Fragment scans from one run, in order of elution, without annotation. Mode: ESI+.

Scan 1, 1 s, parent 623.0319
#1 289.9440 = 8%
#2 331.9558 = 11%
#3 351.9576 = 9%
#4 393.9705 = 19%
#5 413.9752 = 14%
#6 415.9726 = 13%
#7 455.9870 = 19%
#8 457.9834 = 6%
#9 475.9955 = 26%
#10 477.9905 = 39%
#11 540.0060 = 100%
#12 541.0071 = 11%
#13 558.0176 = 35%
#14 623.0315 = 98%

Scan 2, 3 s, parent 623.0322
#1 289.9419 = 8%
#2 331.9543 = 12%
#3 351.9607 = 6%
#4 393.9713 = 21%
#5 413.9752 = 12%
#6 415.9723 = 14%
#7 455.9854 = 18%
#8 457.9844 = 6%
#9 475.9945 = 21%
#10 477.9900 = 37%
#11 540.0058 = 97%
#12 541.0035 = 12%
#13 558.0171 = 33%
#14 623.0317 = 100%

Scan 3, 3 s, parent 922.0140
#1 221.1387 = 3%
#2 301.1180 = 4%
#3 448.7162 = 3%
#4 644.0101 = 5%
#5 789.9785 = 5%
#6 922.0146 = 100%

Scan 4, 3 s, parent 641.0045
#1 225.0186 = 10%
#2 453.9397 = 10%
#3 493.1889 = 11%
#4 601.9254 = 10%
#5 602.0154 = 100%
#6 602.9431 = 13%
#7 603.0333 = 19%
#8 641.0018 = 23%

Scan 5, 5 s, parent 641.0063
#1 167.9955 = 8%
#2 273.0632 = 9%
#3 339.2153 = 9%
#4 455.9921 = 9%
#5 469.8517 = 10%
#6 539.9831 = 8%
#7 540.0140 = 9%
#8 582.0234 = 10%
#9 601.9207 = 14%
#10 602.0234 = 100%
#11 603.0244 = 16%

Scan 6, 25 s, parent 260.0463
#1 107.0504 = 12%
#2 108.0499 = 7%
#3 133.0470 = 5%
#4 136.0632 = 9%
#5 150.0775 = 9%
#6 151.0022 = 6%
#7 151.0481 = 36%
#8 152.0536 = 7%
#9 153.0443 = 5%
#10 178.0718 = 100%
#11 179.0715 = 10%
#12 184.0720 = 6%
#13 254.0634 = 7%
#14 260.0471 = 56%

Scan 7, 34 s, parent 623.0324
#1 289.9448 = 7%
#2 331.9546 = 12%
#3 351.9581 = 8%
#4 393.9709 = 24%
#5 413.9744 = 16%
#6 415.9701 = 14%
#7 455.9869 = 19%
#8 457.9821 = 8%
#9 475.9948 = 29%
#10 477.9894 = 43%
#11 540.0057 = 100%
#12 541.0058 = 11%
#13 558.0169 = 40%
#14 623.0327 = 99%

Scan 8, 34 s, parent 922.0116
#1 211.9790 = 5%
#2 302.0696 = 5%
#3 303.9944 = 7%
#4 304.0294 = 18%
#5 315.0502 = 5%
#6 338.0161 = 5%
#7 650.0048 = 5%
#8 922.0136 = 100%

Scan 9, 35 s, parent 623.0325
#1 289.9414 = 8%
#2 331.9526 = 11%
#3 351.9599 = 9%
#4 393.9687 = 23%
#5 413.9767 = 12%
#6 415.9718 = 16%
#7 455.9890 = 19%
#8 457.9852 = 6%
#9 475.9920 = 19%
#10 477.9887 = 39%
#11 540.0063 = 96%
#12 541.0136 = 11%
#13 558.0154 = 30%
#14 623.0330 = 100%

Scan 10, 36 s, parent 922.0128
#1 140.9163 = 5%
#2 148.0152 = 7%
#3 185.0518 = 5%
#4 207.9714 = 5%
#5 304.0286 = 9%
#6 307.1364 = 5%
#7 320.0160 = 5%
#8 477.0971 = 5%
#9 481.0132 = 5%
#10 565.9387 = 5%
#11 567.9366 = 5%
#12 922.0184 = 100%

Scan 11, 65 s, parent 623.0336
#1 289.9428 = 9%
#2 331.9533 = 11%
#3 351.9612 = 9%
#4 393.9695 = 22%
#5 413.9765 = 16%
#6 415.9739 = 15%
#7 455.9857 = 21%
#8 457.9789 = 7%
#9 475.9922 = 23%
#10 477.9891 = 40%
#11 540.0056 = 100%
#12 541.0113 = 9%
#13 558.0195 = 34%
#14 623.0331 = 91%

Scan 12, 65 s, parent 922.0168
#1 288.0330 = 7%
#2 408.0395 = 3%
#3 412.0519 = 3%
#4 547.0194 = 4%
#5 547.0535 = 3%
#6 790.0061 = 3%
#7 922.0231 = 100%

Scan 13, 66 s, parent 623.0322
#1 289.9421 = 7%
#2 331.9531 = 14%
#3 351.9612 = 9%
#4 393.9701 = 24%
#5 413.9794 = 14%
#6 415.9730 = 15%
#7 455.9861 = 21%
#8 457.9817 = 7%
#9 475.9932 = 25%
#10 477.9872 = 41%
#11 540.0059 = 100%
#12 541.0081 = 14%
#13 558.0179 = 35%
#14 623.0328 = 93%

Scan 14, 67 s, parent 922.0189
#1 287.1947 = 3%
#2 288.0385 = 3%
#3 304.0237 = 3%
#4 566.0477 = 3%
#5 722.3523 = 3%
#6 922.0189 = 100%

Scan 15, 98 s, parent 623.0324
#1 289.9429 = 8%
#2 331.9529 = 14%
#3 351.9580 = 8%
#4 393.9709 = 23%
#5 413.9751 = 16%
#6 415.9722 = 16%
#7 455.9877 = 20%
#8 475.9918 = 24%
#9 477.9893 = 41%
#10 478.9900 = 7%
#11 540.0067 = 100%
#12 541.0090 = 11%
#13 558.0160 = 34%
#14 623.0327 = 98%

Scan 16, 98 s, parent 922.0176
#1 269.0873 = 4%
#2 297.8786 = 4%
#3 302.1366 = 4%
#4 313.0237 = 5%
#5 366.0447 = 4%
#6 392.1601 = 4%
#7 787.5065 = 4%
#8 922.0166 = 100%

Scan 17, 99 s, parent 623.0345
#1 289.9444 = 9%
#2 331.9548 = 14%
#3 351.9611 = 10%
#4 353.9555 = 7%
#5 393.9717 = 22%
#6 413.9771 = 17%
#7 415.9717 = 15%
#8 455.9861 = 18%
#9 475.9930 = 27%
#10 477.9900 = 41%
#11 540.0067 = 100%
#12 541.0103 = 12%
#13 558.0182 = 34%
#14 623.0329 = 93%

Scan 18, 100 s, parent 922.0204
#1 185.9502 = 64%
#2 280.0558 = 83%
#3 366.0622 = 100%
#4 677.9951 = 96%
#5 791.0021 = 70%

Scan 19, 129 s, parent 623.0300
#1 289.9439 = 10%
#2 290.9258 = 7%
#3 331.9543 = 14%
#4 351.9592 = 10%
#5 393.9687 = 25%
#6 413.9759 = 16%
#7 415.9730 = 15%
#8 455.9889 = 23%
#9 475.9955 = 25%
#10 477.9899 = 43%
#11 540.0061 = 100%
#12 541.0037 = 13%
#13 558.0193 = 33%
#14 623.0321 = 92%

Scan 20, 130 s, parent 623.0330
#1 289.9434 = 7%
#2 331.9571 = 13%
#3 351.9604 = 9%
#4 393.9703 = 23%
#5 413.9768 = 16%
#6 415.9723 = 13%
#7 455.9861 = 22%
#8 457.9796 = 6%
#9 475.9930 = 24%
#10 477.9893 = 44%
#11 540.0063 = 100%
#12 541.0099 = 14%
#13 558.0145 = 34%
#14 623.0330 = 90%

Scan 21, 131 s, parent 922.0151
#1 331.9681 = 4%
#2 643.9666 = 9%
#3 677.9644 = 3%
#4 678.0002 = 4%
#5 810.8652 = 4%
#6 922.0152 = 100%

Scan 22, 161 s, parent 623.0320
#1 289.9429 = 8%
#2 331.9533 = 13%
#3 351.9609 = 10%
#4 393.9695 = 22%
#5 413.9734 = 13%
#6 415.9720 = 16%
#7 455.9889 = 22%
#8 457.9805 = 7%
#9 475.9954 = 21%
#10 477.9884 = 39%
#11 540.0062 = 100%
#12 541.0117 = 11%
#13 558.0168 = 36%
#14 623.0320 = 95%

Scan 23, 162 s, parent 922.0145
#1 246.0819 = 4%
#2 301.0765 = 24%
#3 302.0777 = 5%
#4 378.8952 = 4%
#5 423.2371 = 4%
#6 428.0628 = 4%
#7 487.0498 = 4%
#8 622.0189 = 4%
#9 754.1578 = 4%
#10 922.0124 = 100%

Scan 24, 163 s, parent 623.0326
#1 289.9439 = 7%
#2 331.9525 = 12%
#3 351.9604 = 11%
#4 393.9705 = 24%
#5 413.9766 = 18%
#6 415.9710 = 12%
#7 455.9883 = 20%
#8 457.9860 = 8%
#9 475.9932 = 20%
#10 477.9898 = 40%
#11 540.0070 = 100%
#12 541.0101 = 13%
#13 558.0181 = 33%
#14 623.0314 = 91%

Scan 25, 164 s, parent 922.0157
#1 253.0587 = 4%
#2 273.1367 = 4%
#3 301.0711 = 24%
#4 302.0710 = 5%
#5 303.0602 = 5%
#6 327.1055 = 4%
#7 522.2114 = 4%
#8 550.1462 = 4%
#9 554.3288 = 4%
#10 581.1561 = 4%
#11 677.9756 = 5%
#12 697.6368 = 4%
#13 922.0139 = 100%

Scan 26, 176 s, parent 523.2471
#1 246.1407 = 8%
#2 258.1596 = 10%
#3 259.1441 = 7%
#4 263.0939 = 6%
#5 304.1277 = 7%
#6 337.0181 = 6%
#7 352.2210 = 13%
#8 354.1479 = 6%
#9 354.2384 = 100%
#10 355.2448 = 31%
#11 398.2361 = 17%
#12 399.2325 = 10%
#13 505.2302 = 8%
#14 523.2458 = 39%

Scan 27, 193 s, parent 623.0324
#1 289.9448 = 9%
#2 331.9528 = 12%
#3 351.9571 = 9%
#4 353.9559 = 8%
#5 393.9713 = 26%
#6 413.9763 = 17%
#7 415.9715 = 15%
#8 455.9874 = 19%
#9 475.9936 = 22%
#10 477.9874 = 41%
#11 540.0050 = 99%
#12 541.0073 = 13%
#13 558.0176 = 37%
#14 623.0320 = 100%

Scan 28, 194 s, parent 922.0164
#1 261.0607 = 60%
#2 287.0653 = 55%
#3 308.1303 = 100%
#4 381.1350 = 59%
#5 503.6067 = 59%
#6 507.1570 = 56%
#7 591.1858 = 56%
#8 615.2158 = 56%
#9 658.3796 = 53%
#10 672.1503 = 51%
#11 677.9584 = 52%
#12 790.0172 = 52%

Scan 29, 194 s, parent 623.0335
#1 289.9463 = 8%
#2 331.9539 = 12%
#3 351.9608 = 8%
#4 393.9690 = 23%
#5 413.9763 = 18%
#6 415.9735 = 15%
#7 455.9881 = 23%
#8 457.9821 = 8%
#9 475.9909 = 25%
#10 477.9889 = 40%
#11 540.0064 = 100%
#12 541.0103 = 12%
#13 558.0164 = 37%
#14 623.0316 = 95%

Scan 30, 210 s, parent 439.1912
#1 127.0614 = 8%
#2 161.0988 = 7%
#3 167.0914 = 42%
#4 169.1018 = 12%
#5 184.1141 = 42%
#6 186.1313 = 10%
#7 195.0842 = 77%
#8 196.0928 = 8%
#9 202.1262 = 100%
#10 203.1259 = 11%
#11 296.1647 = 47%
#12 297.1712 = 8%
#13 320.0950 = 25%
#14 355.1320 = 26%

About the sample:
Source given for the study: animalia
Acquired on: maXis
Preparation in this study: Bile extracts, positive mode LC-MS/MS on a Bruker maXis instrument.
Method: positive mode LC-MS/MS, maXis
Material: bile
Data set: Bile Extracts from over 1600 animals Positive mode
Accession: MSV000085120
